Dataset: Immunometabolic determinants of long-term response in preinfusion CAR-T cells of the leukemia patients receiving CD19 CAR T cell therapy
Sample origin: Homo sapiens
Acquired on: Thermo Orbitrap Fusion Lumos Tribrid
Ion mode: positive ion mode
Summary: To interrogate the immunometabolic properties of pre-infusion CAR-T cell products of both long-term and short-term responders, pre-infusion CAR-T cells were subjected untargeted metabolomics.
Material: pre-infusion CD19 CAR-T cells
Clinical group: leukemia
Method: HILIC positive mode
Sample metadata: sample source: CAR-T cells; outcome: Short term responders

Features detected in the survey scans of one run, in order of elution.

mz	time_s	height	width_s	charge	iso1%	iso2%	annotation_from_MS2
74.096	179	9.1e6	2	-	-	-
136.062	179	2.0e6	4	-	-	-	C5H6N5+
124.087	182	7.1e6	2	-	-	-
98.071	182	2.6e6	2	-	-	-	C4H8N3+
85.076	182	3.4e6	2	-	-	-
136.062	183	1.9e6	7	-	-	-	C5H6N5+
115.086	184	1.6e6	67	-	-	-	C5H11N2O+
97.076	184	1.6e6	3	-	-	-	C5H9N2+
124.087	186	4.3e6	2	-	-	-
124.087	189	1.2e7	2	-	-	-
98.071	189	4.9e6	2	-	-	-	C4H8N3+
83.060	189	2.2e6	11	-	-	-	C4H7N2+
81.045	189	1.8e6	2	-	-	-	C4H5N2+
97.076	189	1.1e6	5	-	-	-	C5H9N2+
85.076	189	4.0e6	3	1	5	-	C4H9N2+
99.055	189	1.3e6	3	-	-	-
121.040	190	1.8e6	8	-	-	-
100.076	190	1.7e6	4	-	-	-
124.087	192	3.9e6	2	-	-	-
98.071	192	1.6e6	3	-	-	-	C4H8N3+
83.060	192	1.4e6	4	-	-	-	C4H7N2+
136.062	193	1.9e6	52	-	-	-	C5H6N5+
81.045	195	1.4e6	3	-	-	-	C4H5N2+
85.076	196	5.5e6	3	-	-	-	C4H9N2+
100.076	196	1.5e6	34	-	-	-
101.071	196	1.5e6	6	-	-	-
83.060	197	1.8e6	6	-	-	-
97.076	197	1.2e6	4	-	-	-
124.087	200	9.8e6	2	-	-	-
98.071	200	5.8e6	2	1	4	-	C4H8N3+
83.060	200	2.0e6	6	-	-	-
81.045	200	1.6e6	6	-	-	-	C4H5N2+
121.040	201	1.3e6	7	-	-	-
130.159	208	1.9e6	7	-	-	-
124.087	208	2.1e6	2	-	-	-
98.071	208	1.2e6	2	-	-	-
130.159	210	2.2e6	2	-	-	-
125.107	210	1.8e6	36	-	-	-	C7H13N2+
85.076	214	1.2e6	2	-	-	-	C4H9N2+
97.076	217	2.2e6	89	1	5	-	C5H9N2+
124.087	218	3.3e6	2	-	-	-
98.071	218	2.7e6	2	-	-	-
130.159	219	3.7e6	9	-	-	-
98.071	223	3.6e6	2	-	-	-
124.087	223	3.2e6	2	-	-	-
85.076	223	2.3e6	2	-	-	-
98.071	225	2.2e6	2	-	-	-
124.087	225	2.0e6	2	-	-	-
98.071	233	3.4e6	2	-	-	-
124.087	233	2.5e6	2	-	-	-
74.096	235	1.1e6	6	-	-	-
98.071	240	2.0e6	4	-	-	-
136.062	241	1.4e6	4	-	-	-
85.076	243	2.1e6	3	-	-	-
136.062	246	1.6e6	3	-	-	-
782.569	249	5.9e6	9	1	48	-
136.062	252	2.0e6	6	-	-	-
786.600	254	5.8e6	12	1	49	21	C44H85NO8P+
137.046	254	5.8e6	17	1	6	-
784.584	254	5.5e6	11	1	48	-
760.584	258	1.5e7	9	1	43	12	PC 34:1, C42H82NO8P [M+H]+
758.569	258	6.6e6	9	1	48	-	C42H81NO8P+
733.557	259	2.3e6	11	-	-	-
732.554	262	5.6e6	11	-	-	-
136.062	263	7.0e6	54	1	6	-
706.538	266	1.7e6	7	1	45	11	C38H76NO8P [M+H]+
202.216	268	2.5e7	26	1	8	-
186.222	268	1.9e7	119	1	13	-	Tributylamine, C12H27N [M+H]+
146.118	268	1.4e6	11	1	10	-	C7H16NO2+
130.159	275	1.0e7	17	1	9	-
650.439	276	1.5e6	3	1	37	8	C33H65NO9P+
137.046	282	7.9e6	13	-	-	-
703.575	284	9.6e6	3	1	42	11
701.559	284	1.4e6	3	1	43	-	C39H78N2O6P+
74.096	284	1.0e7	9	-	-	-
675.543	284	1.1e6	3	1	45	14	SM 32:1;O2, C37H75N2O6P [M+H]+
113.107	289	1.2e6	19	-	-	-	C6H13N2+
74.096	290	1.2e7	3	-	-	-
524.371	291	2.5e6	3	1	27	6	LPC 18:0, C26H54NO7P [M+H]+
74.096	292	1.3e7	4	1	5	-
496.340	294	4.6e6	3	1	27	5	LPC 16:0, C24H50NO7P [M+H]+
74.096	295	1.1e7	3	-	-	-
627.535	295	2.1e6	4	1	45	13
113.107	300	6.7e6	4	1	6	-	C6H13N2+
140.002	304	1.4e6	26	1	5	-
158.154	304	1.5e6	7	1	10	-
199.001	305	1.9e6	24	1	7	38
181.029	305	1.2e6	26	1	7	-
74.096	308	9.1e6	3	-	-	-
103.087	308	2.9e6	6	1	4	-	C4H11N2O+
74.096	311	2.0e7	6	-	-	-
74.096	314	1.5e7	5	-	-	-
115.087	314	1.6e6	8	1	6	-	C5H11N2O+
158.154	319	1.8e6	5	1	10	-
74.096	320	9.7e6	3	-	-	-
137.046	327	5.0e6	6	1	6	-
269.088	327	1.2e6	5	1	9	-	C10H13N4O5+
713.067	331	2.9e6	16	1	12	77
711.070	331	2.4e6	16	-	-	-
709.073	331	1.2e6	16	1	10	-
717.061	331	1.2e6	17	1	7	40
104.107	333	4.1e7	8	1	0	-
105.110	333	2.4e6	8	1	2	-
115.086	333	1.3e6	12	1	7	-	C5H11N2O+
208.116	335	1.9e7	7	1	11	-
118.086	342	5.6e6	11	1	5	4
233.054	346	2.1e6	3	1	6	38
100.087	355	2.6e6	4	1	4	-	C4H10N3+
121.084	356	8.2e6	2	1	16	-
121.084	361	5.6e7	4	-	-	-
119.068	361	1.8e6	4	-	-	-
118.065	362	1.4e6	7	-	-	-
120.081	363	1.3e6	5	-	-	-
132.052	363	1.1e6	3	1	10	-
167.090	363	1.3e8	8	1	9	-
121.084	363	6.2e7	5	1	0	-
104.058	363	6.5e6	8	1	6	-
122.087	363	4.7e6	8	1	4	-
166.087	363	2.9e6	8	-	-	-	C9H12NO2+
150.063	363	1.1e6	8	1	11	-
119.068	364	2.0e6	4	1	8	5
74.096	364	1.6e6	5	-	-	-
211.053	365	5.5e6	10	1	8	-
132.102	366	1.6e6	6	-	-	-
167.163	368	1.4e7	12	1	8	-
118.086	368	7.3e6	9	1	5	-
167.049	370	1.4e6	6	1	5	5
189.005	377	2.1e6	4	1	5	-
355.020	377	1.5e6	3	1	9	3
333.039	378	1.9e6	3	1	10	-
311.057	378	1.4e6	3	1	10	-
167.023	378	6.7e6	5	1	4	1
132.102	379	2.4e6	15	1	7	-	C6H14NO2+
341.083	379	1.4e6	5	1	6	-
363.065	379	1.4e6	7	1	6	-
74.096	380	2.3e6	20	-	-	-
359.125	380	1.3e6	10	1	16	-
197.049	380	8.9e6	4	-	-	-
349.127	380	2.0e6	4	-	-	-
371.109	380	1.7e6	4	-	-	-
265.112	381	4.8e6	4	1	12	4	C12H17N4OS+
122.071	381	1.1e6	4	1	7	14	C6H8N3+
188.092	382	8.9e6	10	1	8	1	C8H14NO4+
219.031	382	2.3e6	7	-	-	-
118.086	383	3.6e6	10	-	-	-
104.992	384	3.3e6	7	-	-	-
186.995	385	2.4e6	6	1	6	-
268.998	385	1.4e6	5	1	8	8
300.947	391	1.6e6	3	-	-	-
218.943	391	7.5e6	8	1	4	17
156.042	391	4.4e6	8	1	5	-
316.920	392	1.1e7	6	1	6	20
414.898	392	5.0e6	6	1	7	27
512.874	392	2.9e6	5	-	-	-
610.851	392	1.9e6	5	1	14	46
176.875	392	1.4e6	8	-	-	-
234.917	393	1.1e8	5	1	4	23
136.940	393	9.7e7	5	1	2	16
112.896	393	3.3e6	6	-	-	-
308.850	393	2.6e6	5	1	4	60
332.894	393	1.2e8	4	1	7	28
430.871	393	2.2e7	4	1	9	36
528.848	393	2.1e7	4	1	11	44
626.825	393	1.3e7	4	1	13	50
336.890	393	3.3e6	4	1	12	3
724.802	393	2.9e6	4	1	14	64
238.913	393	2.1e6	5	1	5	-
532.845	393	1.5e6	4	1	19	9
630.822	393	1.3e6	4	1	15	12
157.097	400	1.5e6	5	1	8	-	C7H13N2O2+
74.096	402	1.8e6	15	-	-	-
204.123	405	5.5e6	6	1	10	1
80.131	405	4.1e6	3	-	-	-
113.107	406	1.7e6	20	1	7	-	C6H13N2+
126.136	407	1.4e7	4	-	-	-
80.131	408	1.6e7	3	1	5	-
118.086	409	2.6e6	16	-	-	-
126.136	410	5.3e7	5	1	0	1
80.131	410	2.3e7	4	-	-	-
127.140	410	3.0e6	5	1	2	-
188.092	411	3.9e6	7	1	8	-	C8H14NO4+
116.071	412	1.3e7	4	1	5	-	C5H10NO2+
305.084	412	1.8e6	4	1	11	-
126.022	413	5.5e6	3	1	2	4
131.118	413	2.4e6	4	1	8	-
148.004	413	1.1e6	4	-	-	-
170.100	414	7.8e6	3	1	5	-
160.034	414	5.1e6	3	1	13	-
169.986	414	4.5e6	4	-	-	-
140.068	414	1.5e6	3	-	-	-
252.103	414	1.4e6	2	1	8	-
334.107	415	5.6e6	2	-	-	-
333.992	415	3.6e6	6	-	-	-
324.041	415	3.2e6	2	-	-	-
251.989	415	2.7e6	3	-	-	-
284.972	415	2.1e6	3	-	-	-
498.113	415	2.0e6	3	-	-	-
415.995	415	1.9e6	5	-	-	-
416.110	415	1.7e6	2	-	-	-
580.116	415	1.6e6	2	-	-	-
570.050	415	1.1e6	2	-	-	-
497.998	415	1.5e6	7	-	-	-
580.002	415	1.3e6	6	-	-	-
186.983	416	1.8e6	9	-	-	-
187.003	416	2.4e6	10	-	-	-
408.960	417	3.1e6	8	-	-	-
326.957	417	2.3e6	7	-	-	-
572.966	417	1.8e6	8	-	-	-
268.967	417	1.5e6	8	-	-	-
104.992	418	2.1e8	9	1	2	1
244.954	418	6.9e6	7	-	-	-
187.005	418	3.2e6	9	-	-	-
246.951	418	2.4e6	6	-	-	-
490.963	418	2.1e6	8	-	-	-
268.972	418	1.8e6	9	-	-	-
202.089	418	1.1e6	7	-	-	-
178.284	418	5.6e6	4	-	-	-
720.517	418	3.1e6	7	-	-	-
410.957	418	1.1e6	10	-	-	-
515.008	419	3.6e8	8	1	14	3
597.011	419	1.8e8	8	1	15	4
680.017	419	1.8e7	8	1	26	3
161.018	419	1.9e6	6	-	-	-
268.999	419	1.4e9	8	1	7	1
433.005	419	4.9e8	8	1	12	2
186.995	419	4.8e8	9	1	4	1
351.002	419	4.7e8	8	1	9	2
761.016	419	6.0e7	8	1	21	6
254.983	419	7.4e6	8	-	-	-
418.989	419	3.1e6	6	-	-	-
679.515	419	2.2e6	8	-	-	-
104.988	419	1.9e6	8	-	-	-
638.514	419	1.8e6	6	-	-	-
104.989	419	1.4e6	6	-	-	-
84.557	419	1.3e6	6	-	-	-
720.015	420	6.8e6	7	1	15	-
500.992	420	2.4e6	7	-	-	-
336.986	420	2.1e6	9	-	-	-
108.250	420	1.1e6	8	-	-	-
679.014	421	1.0e8	8	-	-	-
761.518	421	3.1e6	7	-	-	-
75.446	421	2.5e6	7	-	-	-
582.995	421	1.6e6	8	-	-	-
75.447	421	1.1e6	7	-	-	-
597.067	421	1.1e6	8	-	-	-
638.012	421	5.2e6	8	-	-	-
104.996	421	1.7e6	9	-	-	-
269.030	421	1.1e6	7	-	-	-
178.282	423	3.6e6	3	-	-	-
178.286	423	2.8e6	5	-	-	-
284.972	425	1.3e6	9	-	-	-
666.987	425	1.1e6	6	-	-	-
136.062	426	2.1e6	8	-	-	-
189.005	429	2.1e6	4	-	-	-
167.023	429	1.8e6	4	-	-	-
271.008	429	1.3e6	2	-	-	-
447.076	431	5.6e6	8	1	15	8
529.079	431	2.8e6	7	1	15	-
136.062	431	2.3e6	7	-	-	-	Adenine, C5H5N5 [M+H]+
611.082	431	1.8e6	8	1	20	-
140.068	432	1.7e6	11	-	-	-
283.070	433	3.2e7	8	1	9	4
365.073	433	8.1e6	8	1	10	4
74.096	433	1.1e6	5	-	-	-
197.049	433	1.9e6	3	-	-	-
219.031	433	1.9e6	3	-	-	-
74.096	440	1.4e6	8	-	-	-
239.106	442	1.1e8	5	1	8	4
261.088	442	6.7e7	4	1	8	4
499.187	442	1.1e7	3	1	19	8
477.205	442	5.3e6	3	1	17	8	C16H37N4O8S2+
521.169	442	4.6e6	4	1	20	8
543.150	442	3.1e6	6	1	20	8
737.285	442	1.5e6	3	1	29	15
118.086	442	1.2e6	8	-	-	-
759.267	442	1.2e6	3	1	27	17
297.159	442	2.5e6	5	1	11	4
162.112	456	3.8e6	9	1	8	-	C7H16NO3+
132.077	462	1.5e6	7	1	6	3	Creatine, C4H9N3O2 [M+H]+
130.159	471	1.1e6	32	-	-	-
118.086	475	2.0e6	12	-	-	-
330.140	476	1.8e6	28	1	14	-	C11H24NO10+
335.095	477	1.4e7	25	1	13	2	C11H20NaO10+
118.086	477	2.0e6	13	-	-	-
365.105	478	4.7e7	8	1	14	3
130.159	484	1.1e6	71	-	-	-
74.096	487	1.9e6	75	-	-	-
118.086	491	1.7e6	5	-	-	-
258.110	492	1.0e7	7	1	8	1	C8H21NO6P+
280.092	492	6.0e6	7	1	9	1	C8H20NO6P [M+Na]+
147.076	493	7.6e6	4	1	6	-	Glutamine, C5H10N2O3 [M+H]+
130.050	493	5.0e6	4	1	5	-
118.086	502	2.0e6	11	-	-	-
133.061	503	1.6e6	5	1	5	-
216.063	505	2.9e6	7	1	5	-
238.045	505	2.6e6	7	1	6	-
260.027	505	1.3e6	8	1	8	-
131.118	510	1.1e6	23	-	-	-	C6H15N2O+
392.034	511	2.2e6	9	1	12	2
370.052	513	1.5e7	8	1	11	2
118.086	513	2.7e6	9	-	-	-
212.078	513	1.1e6	7	1	8	-	C7H10N5O3+
348.070	513	1.2e8	6	1	11	2
136.062	513	1.2e7	10	1	6	-
695.133	513	2.7e6	5	1	27	8	C20H29N10O14P2+
349.117	513	1.8e6	6	1	12	4
364.065	513	1.6e6	11	1	14	-	C10H15N5O8P+
717.115	513	1.4e6	6	1	23	6	C20H28N10NaO14P2+
247.094	515	2.9e6	10	1	11	-	C10H11N6O2+
170.165	515	1.9e6	5	1	10	-	C9H20N3+
189.087	516	3.9e6	7	1	8	-	C7H13N2O4+
74.096	517	1.5e6	7	-	-	-
118.086	519	2.6e6	60	1	6	-
325.043	519	6.7e6	5	1	9	2
347.025	519	3.3e6	6	1	9	2
369.007	519	2.0e6	7	-	-	-
206.102	520	1.1e6	6	1	9	-	C8H16NO5+
131.118	521	1.1e6	7	-	-	-
113.107	522	1.3e6	105	-	-	-	1,4-Diazabicyclo[2.2.2]octane, C6H12N2 [M+H]+
148.060	523	1.2e7	2	-	-	-
199.001	523	1.5e6	26	-	-	-
131.118	523	1.2e6	3	-	-	-
371.036	524	1.4e6	3	1	9	-
148.061	524	5.5e7	2	1	6	1
130.050	524	1.2e7	5	1	5	-
84.044	524	6.4e6	5	1	5	-
102.055	524	2.1e6	5	1	4	-
349.054	524	2.0e6	5	1	12	2
137.046	524	1.2e6	5	1	6	-	C5H5N4O+
131.118	526	1.1e6	3	-	-	-
302.946	526	1.9e6	12	-	-	-
308.091	528	1.2e7	6	1	10	4
330.073	528	1.3e6	6	1	10	4
416.861	528	6.7e6	6	1	5	2
280.964	528	4.9e6	9	1	4	3
336.894	528	2.6e6	7	1	5	-
438.842	529	2.6e6	8	1	5	3
420.897	530	1.1e6	9	1	11	-
324.059	537	1.0e7	5	1	10	2
346.041	537	2.6e6	5	1	9	2
112.050	537	2.3e6	5	1	5	-
134.045	537	2.0e6	6	1	4	-	C4H7NO4 [M+H]+
364.065	540	1.9e7	5	1	10	2
386.047	540	3.6e6	4	1	12	2
152.057	540	2.7e6	5	1	5	-
183.053	544	5.0e6	11	1	4	-
85.028	544	1.6e6	2	1	5	-
381.100	545	6.1e7	5	1	14	3
359.119	545	2.2e7	4	1	14	3	Lactobionic acid, C12H22O12 [M+H]+
376.145	545	2.2e7	4	1	13	3	Lactobionic acid, C12H22O12 [M+NH4]+
179.055	545	1.1e7	4	1	6	1
133.049	545	6.1e6	4	1	6	-
197.066	545	4.4e6	4	1	6	2
115.039	545	3.5e6	4	1	6	-
125.023	545	3.0e6	4	1	6	-	C6H5O3+
97.028	545	2.1e6	4	1	6	-
330.140	545	1.3e6	4	1	11	-
739.211	545	1.2e6	4	1	28	7
341.108	545	1.2e6	4	1	14	-	C12H21O11+
397.074	545	1.2e6	5	1	13	6
560.079	545	4.2e6	4	1	16	3	C15H24N5O14P2+
500.138	546	6.5e6	5	1	17	4
175.119	547	1.7e7	7	1	7	-	Arginine, C6H14N4O2 [M+H]+
133.049	547	2.2e6	3	-	-	-
489.115	547	1.2e6	4	1	18	-	Citicoline, C14H27N4O11P2 [M]+
130.097	548	1.3e6	5	1	6	-	C5H12N3O+
142.026	549	4.6e6	15	1	2	1
335.074	549	1.2e6	4	1	12	4	C9H20O11P+
608.089	550	3.0e6	4	1	19	6
147.113	551	1.6e6	6	1	6	-
131.118	551	1.1e6	11	-	-	-
447.068	551	4.0e6	4	1	12	3
324.059	551	3.6e6	4	1	9	2
112.050	551	1.3e6	5	1	4	-
346.041	552	1.5e6	4	1	10	-
277.103	557	1.8e6	3	1	11	-	.gamma.-Glutamyl-L-glutamic Acid, C10H16N2O7 [M+H]+
131.118	557	1.2e6	6	-	-	-
584.089	559	1.2e6	4	1	15	-	Uridine diphosphate glucose, C15H24N2O17P2 [M+NH4]+
405.010	559	4.5e6	4	1	9	3
131.118	563	1.2e6	6	-	-	-
184.073	563	3.5e7	22	1	5	-	C5H15NO4P+
262.051	563	1.6e6	22	-	-	-
206.055	566	1.9e6	22	1	7	-
118.086	577	2.0e6	6	-	-	-
118.086	582	2.0e6	18	-	-	-
131.118	583	1.6e6	20	-	-	-
142.035	587	5.1e6	16	1	11	13
124.024	587	3.1e6	19	1	12	-
203.007	587	1.5e6	22	1	11	16
165.051	587	1.6e7	19	1	11	15
222.001	587	3.0e6	21	1	12	-
184.046	587	2.6e6	20	1	11	-
259.957	587	1.4e6	26	-	-	-
266.036	587	1.4e6	15	1	31	28
307.063	587	1.1e6	13	1	33	25
131.118	593	1.7e6	5	-	-	-
118.086	611	1.9e6	17	-	-	-
118.086	621	1.8e6	23	-	-	-
118.086	644	1.9e6	19	-	-	-
159.113	647	1.5e6	118	-	-	-	C7H15N2O2+
